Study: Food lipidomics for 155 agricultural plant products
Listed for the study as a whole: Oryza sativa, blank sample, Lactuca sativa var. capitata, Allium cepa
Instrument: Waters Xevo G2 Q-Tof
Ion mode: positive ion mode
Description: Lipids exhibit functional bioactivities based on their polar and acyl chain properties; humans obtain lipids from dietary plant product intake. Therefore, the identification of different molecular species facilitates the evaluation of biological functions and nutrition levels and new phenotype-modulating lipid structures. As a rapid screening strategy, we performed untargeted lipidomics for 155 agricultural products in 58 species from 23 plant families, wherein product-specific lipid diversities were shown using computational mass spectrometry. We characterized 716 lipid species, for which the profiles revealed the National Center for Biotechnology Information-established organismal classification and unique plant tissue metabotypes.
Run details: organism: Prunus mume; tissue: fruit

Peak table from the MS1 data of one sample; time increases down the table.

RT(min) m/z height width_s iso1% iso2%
6.73 886.7742 4.2e2 2 - -
6.73 754.6547 4.1e2 4 - -
6.73 1059.8148 3.6e2 1 - -
6.74 169.1306 8.7e2 3 - -
6.74 850.6377 5.2e2 2 - -
6.74 595.5656 3.6e2 1 - -
6.74 782.7166 1.1e3 4 80 -
6.74 758.5574 9.8e2 2 - -
6.74 873.5875 3.3e2 6 - -
6.75 147.9309 1.1e3 21 - -
6.75 756.5411 1.1e3 2 58 -
6.75 171.1461 7.7e2 4 - -
6.75 850.6152 4.7e2 3 - -
6.75 1448.9839 4.7e2 2 - -
6.75 795.6421 4.5e2 2 - -
6.75 850.6593 4.1e2 3 - -
6.75 689.4794 3.8e2 2 - -
6.75 183.1532 3.8e2 3 - -
6.75 149.0230 9.5e2 3 - -
6.75 712.6471 5.3e2 3 53 -
6.75 155.1200 4.2e2 2 - -
6.75 1102.8377 3.8e2 6 - -
6.75 762.6649 3.8e2 1 - -
6.75 698.6314 3.8e2 3 - -
6.75 714.5094 6.0e2 5 - -
6.75 236.9995 5.1e2 3 - -
6.75 594.5710 4.5e2 2 - -
6.75 1102.8516 4.4e2 3 - -
6.75 752.6807 3.8e2 3 - -
6.75 155.1138 3.7e2 2 - -
6.75 788.6720 3.4e2 2 - -
6.75 557.4974 3.3e2 2 - -
6.77 736.6673 9.5e2 2 - -
6.77 421.3874 4.6e2 2 - -
6.77 675.6076 3.4e2 3 - -
6.77 711.6287 1.4e3 3 - -
6.77 702.6050 6.3e2 3 - -
6.77 888.7485 4.4e2 2 - -
6.77 1469.9709 3.7e2 4 - -
6.77 740.6540 3.3e2 4 - -
